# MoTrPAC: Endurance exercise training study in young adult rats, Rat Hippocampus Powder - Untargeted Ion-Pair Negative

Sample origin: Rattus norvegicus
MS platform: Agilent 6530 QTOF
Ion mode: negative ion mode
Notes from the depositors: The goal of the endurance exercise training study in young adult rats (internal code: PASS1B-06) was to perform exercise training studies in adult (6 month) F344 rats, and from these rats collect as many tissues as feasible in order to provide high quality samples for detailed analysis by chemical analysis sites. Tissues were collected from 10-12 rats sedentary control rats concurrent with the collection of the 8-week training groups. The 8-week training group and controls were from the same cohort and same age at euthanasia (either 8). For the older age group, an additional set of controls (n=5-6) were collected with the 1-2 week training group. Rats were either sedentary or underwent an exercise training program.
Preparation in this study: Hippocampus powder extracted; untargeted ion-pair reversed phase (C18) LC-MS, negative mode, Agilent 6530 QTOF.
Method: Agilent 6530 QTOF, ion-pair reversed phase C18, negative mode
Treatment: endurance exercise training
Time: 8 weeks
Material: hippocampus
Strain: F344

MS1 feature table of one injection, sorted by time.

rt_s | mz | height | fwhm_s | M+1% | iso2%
652 | 1100.909 | 1.1e3 | 9 | - | -
652 | 558.902 | 1.1e3 | 16 | 34 | -
653 | 506.989 | 3.2e3 | 13 | 43 | -
653 | 1078.928 | 2.6e3 | 6 | 33 | -
653 | 612.948 | 2.5e3 | 9 | - | -
653 | 739.202 | 1.4e3 | 8 | - | -
654 | 766.066 | 2.3e3 | 6 | - | -
654 | 634.930 | 1.7e3 | 11 | - | -
654 | 804.886 | 1.0e3 | 12 | - | -
656 | 674.028 | 9.6e2 | 7 | - | -
657 | 652.046 | 3.9e3 | 7 | 22 | -
657 | 768.179 | 1.3e3 | 6 | - | -
657 | 719.906 | 1.2e3 | 10 | - | -
662 | 663.047 | 1.1e3 | 6 | - | -
670 | 741.809 | 1.2e3 | 17 | - | -
671 | 401.901 | 1.2e3 | 11 | - | -
672 | 194.988 | 3.4e3 | 4 | - | -
672 | 178.977 | 2.7e3 | 9 | - | -
672 | 443.183 | 2.0e3 | 8 | - | -
672 | 115.921 | 1.7e3 | 41 | - | -
672 | 130.993 | 1.6e3 | 6 | - | -
672 | 241.011 | 1.3e3 | 10 | - | -
673 | 132.924 | 2.5e3 | 11 | - | -
673 | 84.991 | 1.8e3 | 8 | - | -
673 | 377.192 | 1.5e3 | 5 | - | -
673 | 459.193 | 1.0e3 | 6 | - | -
674 | 1146.068 | 2.7e3 | 9 | - | -
675 | 1127.094 | 1.8e3 | 9 | - | -
675 | 1131.103 | 1.0e3 | 7 | 60 | -
675 | 1168.052 | 1.0e3 | 9 | 59 | -
676 | 209.005 | 1.4e3 | 6 | - | -
676 | 1104.150 | 1.0e3 | 4 | - | -
677 | 838.128 | 1.9e3 | 7 | - | -
677 | 1082.168 | 1.7e3 | 5 | 76 | -
677 | 1147.071 | 1.5e3 | 10 | 40 | 69
677 | 1093.659 | 1.1e3 | 7 | - | -
678 | 1109.120 | 9.6e2 | 9 | - | -
679 | 112.986 | 2.6e3 | 14 | - | -
680 | 59.015 | 2.3e3 | 25 | - | -
681 | 892.070 | 1.6e3 | 8 | 37 | -
681 | 889.030 | 1.1e3 | 7 | - | -
681 | 1184.957 | 9.7e2 | 6 | - | -
682 | 982.023 | 2.8e3 | 10 | - | -
682 | 999.318 | 2.1e3 | 7 | 37 | -
682 | 908.043 | 1.8e3 | 6 | 31 | -
682 | 930.027 | 1.4e3 | 7 | - | -
682 | 1106.278 | 1.1e3 | 8 | - | -
682 | 1084.294 | 1.0e3 | 7 | 57 | -
682 | 1191.256 | 9.9e2 | 5 | - | -
683 | 886.061 | 1.8e3 | 7 | - | -
683 | 1099.979 | 1.1e3 | 7 | - | -
684 | 100.934 | 1.6e3 | 17 | - | -
687 | 1022.036 | 1.2e3 | 8 | 42 | -
688 | 852.084 | 2.0e3 | 6 | 35 | -
688 | 937.058 | 1.8e3 | 7 | 22 | -
689 | 339.302 | 1.3e3 | 9 | - | -
689 | 915.077 | 1.2e3 | 7 | 29 | -
689 | 1107.014 | 9.3e2 | 7 | - | -
690 | 112.986 | 1.4e3 | 11 | - | -
690 | 119.035 | 1.3e3 | 11 | - | -
691 | 910.149 | 1.6e3 | 7 | 24 | -
691 | 116.928 | 1.0e3 | 21 | - | -
691 | 913.912 | 1.0e3 | 5 | 50 | -
692 | 366.265 | 3.4e3 | 8 | 26 | -
692 | 372.214 | 2.7e3 | 8 | - | -
693 | 399.323 | 2.1e3 | 11 | - | -
693 | 402.298 | 1.8e3 | 15 | 40 | -
694 | 226.995 | 1.7e3 | 27 | - | -
694 | 612.249 | 1.5e3 | 8 | 48 | -
695 | 400.327 | 9.3e2 | 10 | - | -
696 | 231.944 | 1.2e3 | 17 | - | -
700 | 168.990 | 2.6e3 | 8 | - | -
700 | 477.184 | 2.4e3 | 6 | 22 | -
700 | 131.945 | 1.7e3 | 4 | - | -
700 | 161.914 | 1.1e3 | 7 | - | -
701 | 486.877 | 1.3e3 | 40 | - | -
703 | 395.149 | 9.7e2 | 11 | - | -
705 | 201.022 | 1.0e3 | 5 | - | -
708 | 259.001 | 1.8e3 | 4 | - | -
709 | 357.312 | 1.6e3 | 9 | - | -
712 | 485.333 | 1.2e3 | 10 | - | -
713 | 826.786 | 1.9e3 | 34 | - | -
716 | 339.302 | 3.4e3 | 9 | 22 | -
716 | 316.921 | 1.9e3 | 50 | - | -
717 | 180.989 | 1.3e3 | 12 | - | -
718 | 741.809 | 1.9e3 | 35 | - | -
718 | 1166.697 | 1.3e3 | 26 | - | -
718 | 509.191 | 1.1e3 | 11 | - | -
718 | 387.026 | 1.0e3 | 9 | - | -
719 | 244.986 | 1.8e3 | 15 | - | -
721 | 571.854 | 1.6e3 | 27 | - | -
721 | 808.598 | 1.2e3 | 27 | - | -
722 | 276.993 | 1.0e3 | 11 | - | -
724 | 1081.719 | 1.6e3 | 34 | - | -
725 | 996.742 | 2.1e3 | 16 | - | -
726 | 911.763 | 1.9e3 | 35 | - | -
727 | 656.831 | 1.6e3 | 34 | - | -
728 | 432.272 | 2.7e3 | 9 | 27 | -
728 | 1141.343 | 2.4e3 | 6 | 82 | 37
728 | 836.148 | 1.5e3 | 6 | - | -
728 | 1163.322 | 1.4e3 | 6 | 75 | 53
729 | 231.943 | 1.2e3 | 10 | - | -
731 | 469.029 | 2.5e3 | 10 | - | -
731 | 636.012 | 1.2e3 | 4 | - | -
731 | 554.007 | 9.3e2 | 8 | - | -
732 | 551.031 | 1.5e3 | 6 | - | -
732 | 143.991 | 9.9e2 | 7 | - | -
732 | 389.240 | 9.9e2 | 11 | - | -
733 | 387.026 | 1.4e3 | 10 | - | -
734 | 472.002 | 1.3e3 | 13 | - | -
734 | 547.990 | 1.2e3 | 15 | - | -
735 | 629.995 | 1.2e3 | 14 | 52 | -
736 | 422.998 | 1.3e3 | 10 | - | -
737 | 463.013 | 3.1e3 | 15 | - | -
737 | 225.927 | 2.9e3 | 18 | - | -
737 | 545.016 | 2.0e3 | 14 | 30 | -
737 | 465.987 | 1.8e3 | 11 | - | -
737 | 425.972 | 1.3e3 | 6 | - | -
737 | 669.006 | 1.2e3 | 9 | - | -
737 | 671.981 | 1.0e3 | 14 | - | -
737 | 665.967 | 1.0e3 | 11 | - | -
737 | 744.994 | 9.8e2 | 10 | - | -
737 | 243.900 | 9.7e2 | 11 | - | -
737 | 623.975 | 9.4e2 | 11 | - | -
738 | 505.002 | 1.8e3 | 22 | - | -
738 | 627.019 | 1.7e3 | 13 | - | -
738 | 587.005 | 1.5e3 | 19 | - | -
738 | 217.003 | 1.4e3 | 8 | - | -
738 | 620.999 | 1.3e3 | 10 | 58 | -
738 | 507.976 | 1.2e3 | 22 | - | -
738 | 498.986 | 1.1e3 | 15 | - | -
738 | 702.999 | 9.6e2 | 7 | - | -
739 | 580.990 | 1.8e3 | 10 | - | -
739 | 381.009 | 1.8e3 | 12 | - | -
739 | 538.999 | 1.6e3 | 7 | - | -
739 | 589.979 | 1.4e3 | 18 | - | -
739 | 276.992 | 1.3e3 | 15 | - | -
739 | 430.328 | 1.3e3 | 13 | - | -
739 | 380.280 | 1.0e3 | 7 | - | -
739 | 541.975 | 9.7e2 | 11 | - | -
740 | 456.996 | 1.3e3 | 14 | - | -
740 | 711.995 | 9.9e2 | 9 | - | -
741 | 665.962 | 1.1e3 | 5 | - | -
741 | 468.961 | 9.3e2 | 15 | - | -
742 | 662.992 | 1.1e3 | 13 | - | -
742 | 310.903 | 9.6e2 | 10 | - | -
742 | 383.984 | 9.2e2 | 13 | - | -
743 | 395.881 | 1.0e3 | 12 | - | -
747 | 414.261 | 2.2e3 | 7 | 40 | -
747 | 924.126 | 9.4e2 | 8 | - | -
748 | 748.153 | 9.2e2 | 8 | - | -
751 | 905.747 | 9.2e2 | 21 | - | -
752 | 820.768 | 1.2e3 | 22 | - | -
753 | 131.945 | 9.9e2 | 13 | - | -
753 | 294.982 | 9.6e2 | 10 | - | -
756 | 879.387 | 1.1e3 | 6 | 70 | -
759 | 1160.678 | 9.7e2 | 16 | - | -
763 | 387.028 | 9.8e2 | 9 | - | -
765 | 629.014 | 9.6e2 | 14 | - | -
766 | 545.025 | 9.4e2 | 28 | - | -
767 | 505.002 | 1.1e3 | 10 | - | -
767 | 729.033 | 9.3e2 | 9 | - | -
768 | 587.016 | 1.1e3 | 8 | - | -
769 | 985.005 | 1.1e3 | 18 | - | -
769 | 649.044 | 1.0e3 | 6 | - | -
771 | 633.032 | 1.4e3 | 9 | - | -
771 | 425.338 | 1.1e3 | 9 | - | -
771 | 593.023 | 1.1e3 | 9 | - | -
771 | 769.056 | 9.6e2 | 18 | - | -
771 | 653.031 | 9.5e2 | 8 | - | -
772 | 665.038 | 1.0e3 | 8 | - | -
772 | 695.024 | 9.2e2 | 9 | - | -
772 | 785.030 | 9.2e2 | 9 | - | -
773 | 627.033 | 1.3e3 | 24 | - | -
773 | 609.039 | 9.7e2 | 16 | - | -
774 | 631.028 | 1.0e3 | 13 | - | -
774 | 727.029 | 1.0e3 | 16 | - | -
775 | 869.058 | 1.1e3 | 17 | - | -
775 | 767.043 | 1.1e3 | 12 | - | -
775 | 719.042 | 1.1e3 | 7 | - | -
775 | 691.042 | 1.1e3 | 18 | - | -
776 | 663.025 | 9.7e2 | 8 | - | -
778 | 741.049 | 9.7e2 | 7 | - | -
779 | 555.354 | 1.6e3 | 5 | - | -
779 | 587.018 | 1.4e3 | 19 | - | -
779 | 657.038 | 1.3e3 | 13 | - | -
779 | 715.039 | 1.3e3 | 15 | - | -
779 | 671.036 | 1.2e3 | 17 | - | -
779 | 833.029 | 9.6e2 | 7 | - | -
780 | 633.039 | 1.5e3 | 10 | - | -
780 | 727.039 | 1.4e3 | 11 | - | -
780 | 647.037 | 1.2e3 | 13 | - | -
780 | 775.045 | 1.2e3 | 19 | - | -
780 | 645.027 | 1.1e3 | 15 | - | -
780 | 743.036 | 1.1e3 | 13 | - | -
780 | 554.009 | 9.2e2 | 34 | - | -
781 | 558.329 | 1.8e3 | 7 | 50 | -
781 | 659.034 | 1.4e3 | 12 | - | -
781 | 649.032 | 1.2e3 | 11 | 58 | -
781 | 635.036 | 1.1e3 | 11 | - | -
781 | 817.028 | 1.1e3 | 7 | - | -
781 | 428.276 | 1.1e3 | 9 | - | -
781 | 623.046 | 1.1e3 | 14 | - | -
781 | 595.026 | 1.1e3 | 25 | - | -
782 | 865.051 | 1.0e3 | 8 | - | -
782 | 793.042 | 9.6e2 | 8 | - | -
782 | 877.051 | 9.4e2 | 19 | - | -
783 | 637.033 | 1.2e3 | 18 | - | -
783 | 739.038 | 1.1e3 | 11 | - | -
783 | 667.043 | 1.1e3 | 7 | - | -
784 | 683.037 | 1.4e3 | 10 | - | -
784 | 100.934 | 1.1e3 | 23 | - | -
784 | 513.993 | 1.1e3 | 12 | - | -
785 | 785.045 | 1.6e3 | 6 | - | -
785 | 691.033 | 1.6e3 | 11 | - | -
785 | 861.032 | 9.2e2 | 12 | - | -
786 | 673.040 | 1.2e3 | 15 | - | -
786 | 791.049 | 1.1e3 | 9 | - | -
786 | 385.272 | 1.1e3 | 10 | - | -
786 | 730.043 | 9.5e2 | 10 | - | -
787 | 837.038 | 1.4e3 | 8 | - | -
787 | 631.031 | 1.1e3 | 16 | - | -
787 | 827.033 | 1.0e3 | 7 | - | -
787 | 883.039 | 9.5e2 | 7 | - | -
787 | 617.030 | 9.5e2 | 13 | - | -
788 | 783.036 | 1.4e3 | 16 | - | -
788 | 401.338 | 1.3e3 | 12 | - | -
789 | 293.175 | 2.0e3 | 7 | - | -
789 | 695.038 | 1.6e3 | 13 | - | -
789 | 611.039 | 1.4e3 | 7 | - | -
789 | 699.044 | 1.3e3 | 7 | - | -
789 | 921.038 | 1.2e3 | 13 | - | -
790 | 378.153 | 2.2e3 | 7 | - | -
790 | 375.180 | 1.7e3 | 8 | - | -
790 | 855.042 | 1.3e3 | 14 | - | -
790 | 143.992 | 1.2e3 | 31 | - | -
790 | 865.034 | 1.1e3 | 22 | - | -
790 | 694.034 | 9.5e2 | 6 | - | -
791 | 356.171 | 2.5e3 | 8 | 20 | -
791 | 669.039 | 2.0e3 | 26 | 31 | -
791 | 723.033 | 1.4e3 | 10 | - | -
791 | 701.045 | 1.3e3 | 12 | - | -
791 | 927.053 | 1.2e3 | 14 | - | -
791 | 919.042 | 1.2e3 | 19 | - | -
791 | 911.053 | 1.2e3 | 8 | - | -
791 | 791.034 | 1.2e3 | 7 | - | -
791 | 463.131 | 1.1e3 | 6 | - | -
791 | 554.007 | 1.1e3 | 15 | - | -
791 | 555.027 | 9.6e2 | 7 | - | -
791 | 718.023 | 9.5e2 | 18 | - | -
791 | 889.038 | 9.5e2 | 8 | - | -
791 | 457.180 | 9.3e2 | 4 | - | -
792 | 741.046 | 1.7e3 | 8 | - | -
792 | 661.039 | 1.7e3 | 8 | - | -
792 | 641.030 | 1.5e3 | 13 | - | -
792 | 595.036 | 1.3e3 | 13 | - | -
792 | 549.019 | 1.3e3 | 16 | - | -
792 | 575.028 | 1.0e3 | 9 | - | -
793 | 727.031 | 1.7e3 | 13 | 46 | -
793 | 677.032 | 1.6e3 | 31 | - | -
793 | 593.029 | 1.5e3 | 23 | - | -
793 | 387.025 | 1.5e3 | 23 | - | -
793 | 587.030 | 1.4e3 | 14 | - | -
793 | 859.049 | 1.3e3 | 9 | - | -
793 | 893.047 | 1.2e3 | 29 | - | -
793 | 881.046 | 1.2e3 | 10 | - | -
793 | 726.043 | 1.0e3 | 12 | - | -
793 | 565.028 | 1.0e3 | 7 | - | -
793 | 979.051 | 1.0e3 | 7 | - | -
793 | 836.044 | 1.0e3 | 12 | - | -
794 | 667.033 | 1.7e3 | 12 | 52 | -
794 | 663.031 | 1.6e3 | 13 | 64 | -
794 | 563.028 | 1.1e3 | 16 | - | -
794 | 877.031 | 1.0e3 | 9 | - | -
794 | 933.031 | 1.0e3 | 6 | - | -
794 | 740.046 | 9.7e2 | 12 | - | -
795 | 633.033 | 1.9e3 | 49 | - | -
795 | 713.037 | 1.8e3 | 16 | - | -
795 | 883.055 | 1.4e3 | 7 | - | -
795 | 863.054 | 1.3e3 | 22 | - | -
795 | 891.048 | 9.7e2 | 9 | - | -
795 | 561.019 | 9.5e2 | 12 | - | -
795 | 838.048 | 9.3e2 | 7 | - | -
796 | 759.039 | 1.9e3 | 18 | - | -
796 | 777.037 | 1.6e3 | 11 | - | -
796 | 657.046 | 1.4e3 | 15 | - | -
796 | 733.050 | 1.4e3 | 14 | - | -
796 | 871.045 | 1.4e3 | 16 | - | -
796 | 921.054 | 1.2e3 | 7 | - | -
796 | 985.022 | 1.1e3 | 8 | - | -
796 | 907.044 | 1.0e3 | 20 | - | -
796 | 780.051 | 9.8e2 | 5 | - | -
796 | 598.029 | 9.7e2 | 13 | - | -
797 | 627.031 | 1.8e3 | 41 | - | -
797 | 673.037 | 1.6e3 | 8 | - | -
797 | 883.044 | 1.6e3 | 11 | 42 | -
797 | 637.034 | 1.6e3 | 9 | - | -
797 | 629.031 | 1.5e3 | 20 | - | -
797 | 771.038 | 1.5e3 | 13 | - | -
797 | 635.033 | 1.4e3 | 13 | - | -
797 | 597.039 | 1.2e3 | 15 | - | -
797 | 742.048 | 1.1e3 | 11 | - | -
797 | 951.067 | 1.1e3 | 13 | - | -
797 | 782.044 | 1.1e3 | 13 | - | -
798 | 751.036 | 1.5e3 | 20 | - | -
798 | 923.051 | 1.2e3 | 19 | - | -
799 | 707.044 | 1.5e3 | 9 | 72 | -
799 | 781.052 | 1.4e3 | 19 | - | -
799 | 717.044 | 1.4e3 | 28 | - | -
799 | 907.058 | 1.3e3 | 16 | - | -
799 | 861.053 | 1.3e3 | 16 | - | -
799 | 925.057 | 1.2e3 | 11 | 69 | -
799 | 636.018 | 1.1e3 | 9 | - | -
799 | 955.072 | 1.1e3 | 28 | - | -
799 | 876.068 | 1.1e3 | 11 | - | -
800 | 743.036 | 1.9e3 | 13 | - | -
800 | 601.024 | 1.9e3 | 27 | - | -
800 | 827.035 | 1.7e3 | 10 | - | -
800 | 649.026 | 1.6e3 | 30 | - | -
800 | 833.046 | 1.4e3 | 14 | - | -
800 | 593.032 | 1.3e3 | 20 | 62 | -
800 | 621.035 | 1.3e3 | 8 | - | -
800 | 587.026 | 1.2e3 | 9 | - | -
800 | 599.021 | 1.2e3 | 13 | - | -
800 | 662.034 | 1.1e3 | 11 | - | -
800 | 591.020 | 1.0e3 | 6 | - | -
800 | 706.042 | 9.7e2 | 18 | - | -
800 | 973.053 | 9.3e2 | 10 | - | -
801 | 731.044 | 2.1e3 | 17 | - | -
801 | 703.045 | 1.8e3 | 22 | - | -
801 | 757.049 | 1.8e3 | 18 | - | -
801 | 615.042 | 1.8e3 | 17 | - | -
801 | 659.037 | 1.8e3 | 22 | - | -
801 | 651.035 | 1.7e3 | 18 | - | -
801 | 605.023 | 1.5e3 | 16 | - | -
801 | 601.036 | 1.5e3 | 16 | - | -
801 | 897.047 | 1.4e3 | 17 | - | -
801 | 628.030 | 1.4e3 | 9 | - | -
801 | 790.047 | 1.3e3 | 10 | - | -
801 | 621.047 | 1.2e3 | 8 | - | -
801 | 935.054 | 1.1e3 | 24 | - | -
801 | 818.062 | 1.1e3 | 11 | - | -
801 | 670.033 | 1.0e3 | 9 | - | -
801 | 688.043 | 9.7e2 | 24 | - | -
801 | 969.051 | 9.6e2 | 11 | - | -
801 | 965.050 | 9.6e2 | 20 | - | -
802 | 783.053 | 1.8e3 | 17 | - | -
802 | 613.032 | 1.8e3 | 30 | - | -
802 | 631.035 | 1.7e3 | 20 | - | -
802 | 835.046 | 1.7e3 | 18 | - | -
802 | 603.032 | 1.6e3 | 15 | - | -
802 | 831.049 | 1.6e3 | 23 | - | -
802 | 737.050 | 1.5e3 | 12 | 62 | -
802 | 583.028 | 1.4e3 | 21 | - | -
802 | 939.049 | 1.4e3 | 25 | - | -
802 | 599.012 | 1.3e3 | 19 | - | -
802 | 911.038 | 1.2e3 | 12 | 53 | -
802 | 927.064 | 1.2e3 | 12 | - | -
802 | 607.021 | 1.1e3 | 6 | - | -
802 | 933.051 | 1.1e3 | 9 | - | -
802 | 718.048 | 1.0e3 | 22 | - | -
803 | 665.037 | 1.8e3 | 36 | - | -
803 | 593.022 | 1.7e3 | 27 | - | -
803 | 845.054 | 1.7e3 | 59 | - | -
803 | 639.034 | 1.6e3 | 38 | - | -
803 | 756.037 | 1.5e3 | 18 | - | -
803 | 849.040 | 1.5e3 | 12 | - | -
803 | 581.029 | 1.2e3 | 31 | - | -
803 | 724.048 | 1.1e3 | 14 | - | -
803 | 579.032 | 9.6e2 | 7 | - | -
804 | 719.043 | 2.1e3 | 31 | - | -
804 | 749.051 | 2.0e3 | 17 | - | -
804 | 707.037 | 2.0e3 | 35 | - | -
804 | 643.033 | 1.8e3 | 26 | - | -
804 | 671.045 | 1.6e3 | 8 | - | -
804 | 889.065 | 1.5e3 | 10 | - | -
804 | 623.034 | 1.1e3 | 10 | - | -
804 | 575.027 | 1.1e3 | 17 | - | -
804 | 949.052 | 1.1e3 | 22 | - | -
804 | 722.049 | 1.0e3 | 14 | - | -
804 | 650.033 | 1.0e3 | 14 | - | -
804 | 772.048 | 1.0e3 | 5 | - | -
804 | 812.052 | 9.4e2 | 7 | - | -
805 | 681.037 | 1.8e3 | 36 | - | -
805 | 800.049 | 1.6e3 | 14 | - | -
805 | 655.037 | 1.3e3 | 30 | - | -
805 | 871.063 | 1.2e3 | 8 | - | -
805 | 555.011 | 1.2e3 | 9 | - | -
805 | 768.055 | 1.2e3 | 17 | - | -
805 | 712.034 | 1.2e3 | 8 | - | -
805 | 933.066 | 1.1e3 | 20 | - | -
805 | 716.040 | 1.1e3 | 19 | - | -
805 | 614.029 | 9.7e2 | 15 | - | -
806 | 869.052 | 1.8e3 | 19 | - | -
806 | 887.050 | 1.8e3 | 16 | - | -
806 | 472.004 | 1.4e3 | 68 | - | -
806 | 635.027 | 1.3e3 | 8 | - | -
806 | 951.056 | 1.2e3 | 9 | - | -
806 | 596.003 | 1.1e3 | 6 | - | -
806 | 963.059 | 9.7e2 | 25 | - | -
